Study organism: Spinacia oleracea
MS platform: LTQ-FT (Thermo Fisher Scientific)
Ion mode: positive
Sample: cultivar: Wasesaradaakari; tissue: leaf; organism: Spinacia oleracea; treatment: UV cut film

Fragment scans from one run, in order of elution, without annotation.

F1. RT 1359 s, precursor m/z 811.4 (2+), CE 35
strong (>30%): 680.0 736.6
medium (5-30%): 665.8 666.5 680.9 722.3 723.1 727.5 737.5 787.8 788.5 793.2 1065.3 1066.5 1164.4 1165.4 1221.4 1222.4

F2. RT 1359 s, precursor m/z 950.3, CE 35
strong (>30%): 451.4 511.5 593.6 696.1 705.0 722.3 723.5 750.6 774.3 777.2 853.9 856.2 906.9 908.2 909.5 913.3 918.3 932.2

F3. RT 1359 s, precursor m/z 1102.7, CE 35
strong (>30%): 665.3 666.3 1084.5
medium (5-30%): 485.3 486.2 487.3 607.3 608.3 647.3 648.3 892.2 893.3 971.3 1044.4
weak (<5%): 339.2 391.1 504.2 989.5

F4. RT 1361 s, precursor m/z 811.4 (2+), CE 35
strong (>30%): 666.1 680.1 736.2 737.0
medium (5-30%): 680.9 722.4 723.1 727.7 788.1 793.1 794.0 994.4 1065.3 1066.4 1164.5 1165.5 1221.4 1222.5

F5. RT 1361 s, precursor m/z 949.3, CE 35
strong (>30%): 389.3 794.9 824.3 839.4 844.9 846.8 849.4 858.6 870.3 895.5 911.8 920.5 930.7
medium (5-30%): 467.5 735.2 739.6 926.1 934.8

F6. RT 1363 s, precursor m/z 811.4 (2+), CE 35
strong (>30%): 680.0 736.6
medium (5-30%): 665.7 666.5 680.9 722.3 723.0 727.6 728.3 737.5 788.0 793.3 1065.5 1164.4 1165.5 1221.5 1222.4
weak (<5%): 1066.5

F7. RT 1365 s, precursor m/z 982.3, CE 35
strong (>30%): 444.1 490.8 835.5 877.8 893.5 935.6 941.3 948.3 954.5 959.4
medium (5-30%): 312.1 415.2 581.0 642.5 686.1 774.2 852.8 869.2

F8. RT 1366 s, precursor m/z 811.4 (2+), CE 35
strong (>30%): 680.0 736.6
medium (5-30%): 665.7 666.5 680.8 722.3 723.0 727.7 737.4 788.1 793.5 1065.4 1066.5 1164.5 1165.5 1221.5 1222.5
weak (<5%): 789.0

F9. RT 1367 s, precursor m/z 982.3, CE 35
strong (>30%): 641.3 950.3
medium (5-30%): 346.0 389.2 415.3 506.0 609.3 642.3 657.1 664.2 680.2 691.8 777.5 784.4 786.4 835.7 914.2 964.4

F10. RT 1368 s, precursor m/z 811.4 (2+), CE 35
strong (>30%): 680.1 736.5
medium (5-30%): 666.1 680.9 722.6 737.4 788.1 793.2 994.4 1065.4 1066.4 1164.5 1165.5 1221.4 1222.5
weak (<5%): 728.0 788.9 794.0

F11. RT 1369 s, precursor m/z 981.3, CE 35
strong (>30%): 437.5 641.2 656.9 794.9 797.2 841.4 905.4 942.9 963.1
medium (5-30%): 415.1 479.5 649.5 674.1 777.4 779.5 785.3 826.8 864.6

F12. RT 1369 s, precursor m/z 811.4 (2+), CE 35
strong (>30%): 680.0 736.6
medium (5-30%): 666.1 681.0 722.6 737.4 788.1 793.1 1065.4 1066.4 1164.4 1165.5 1166.4 1221.5 1222.5
weak (<5%): 666.9 728.2 994.4

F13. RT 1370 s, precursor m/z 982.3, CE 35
strong (>30%): 641.4 948.3
medium (5-30%): 382.0 391.5 415.3 684.3 740.7 814.0 819.3 820.3 878.0 892.7 922.3 945.8 950.3 951.1 953.0 963.2

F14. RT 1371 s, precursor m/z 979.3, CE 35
strong (>30%): 316.1 339.1 359.4 389.2 479.1 497.2 608.4 650.4 767.3 798.9 846.7 900.0
medium (5-30%): 347.3 640.9 671.3 718.3 817.1 961.4

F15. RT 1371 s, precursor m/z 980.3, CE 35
strong (>30%): 344.7 365.2 389.1 390.2 628.3 633.2 732.2 755.3 786.3 818.2 829.8 921.5 945.0
medium (5-30%): 831.1 848.2 856.4 888.9 936.1

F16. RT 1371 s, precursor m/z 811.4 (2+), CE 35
strong (>30%): 666.1 679.8 680.5 722.7 736.2 736.8 788.0 1164.4
medium (5-30%): 727.5 737.4 788.9 793.5 1065.4 1066.4 1165.5 1166.5 1221.5 1222.5

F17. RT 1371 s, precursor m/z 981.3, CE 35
strong (>30%): 338.3 391.5 415.3 496.3 507.3 563.3 598.5 641.1 662.9 754.4 819.1 852.2 915.0 921.3 944.5 962.2
medium (5-30%): 751.4 803.8

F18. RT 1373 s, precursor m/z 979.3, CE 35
strong (>30%): 339.1 347.1 389.1 427.5 515.3 636.1 672.8 747.5 796.2 853.8 856.4 886.4 909.6 934.0 935.6 950.2 960.4 961.6

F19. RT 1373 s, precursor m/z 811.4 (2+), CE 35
strong (>30%): 666.2 680.5 737.0
medium (5-30%): 671.2 679.7 722.7 728.1 736.3 788.1 789.0 793.2 1065.5 1066.4 1164.4 1165.5 1166.5 1221.5 1222.5

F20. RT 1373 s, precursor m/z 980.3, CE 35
strong (>30%): 719.8 858.9 920.5 927.4
medium (5-30%): 321.0 387.2 522.0 626.6 656.9 685.0 732.3 739.4 756.8 818.1 898.1 914.2 924.3 952.5

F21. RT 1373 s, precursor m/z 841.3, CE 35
strong (>30%): 647.2 652.2 684.1 809.1
medium (5-30%): 464.2 490.2 522.2 603.2 611.2 626.2 629.2 643.2 679.2 791.2
weak (<5%): 315.3 401.2 670.1 773.3

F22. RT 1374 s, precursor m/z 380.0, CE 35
strong (>30%): 311.0 311.9
medium (5-30%): 310.0

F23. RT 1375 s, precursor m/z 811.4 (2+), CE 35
strong (>30%): 680.0 736.6
medium (5-30%): 665.8 666.5 680.9 722.6 737.4 787.7 788.5 793.1 994.4 1065.4 1066.4 1164.4 1165.4 1166.5 1221.5 1222.4

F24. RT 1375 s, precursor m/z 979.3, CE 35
strong (>30%): 339.2 390.2 472.1 490.4 654.4 771.3 798.6 837.3 920.1 960.0
medium (5-30%): 347.0 359.1 663.1 704.0 732.1 903.3 946.3 947.1

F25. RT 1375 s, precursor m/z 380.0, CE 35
strong (>30%): 311.9
medium (5-30%): 310.0 311.0

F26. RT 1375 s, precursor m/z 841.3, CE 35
strong (>30%): 647.1 652.2 809.2
medium (5-30%): 401.1 464.2 490.2 522.2 611.2 626.2 629.2 670.0 679.2 684.1 791.3
weak (<5%): 603.1 643.0 749.3 773.2

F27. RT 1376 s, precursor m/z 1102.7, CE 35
strong (>30%): 665.3 666.3
medium (5-30%): 339.2 391.3 485.2 486.2 487.3 504.2 607.2 608.2 647.2 648.3 892.3 893.3 989.5 1043.6 1044.4 1084.6

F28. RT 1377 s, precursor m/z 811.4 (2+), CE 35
strong (>30%): 680.1 736.5
medium (5-30%): 665.8 666.5 681.0 722.6 737.4 788.1 793.2 1065.4 1066.4 1164.4 1165.4 1221.5 1222.5
weak (<5%): 727.7 794.1 994.4

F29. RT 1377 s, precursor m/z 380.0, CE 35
strong (>30%): 311.1 311.9
medium (5-30%): 310.0

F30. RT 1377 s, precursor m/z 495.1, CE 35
strong (>30%): 333.1
medium (5-30%): 451.2
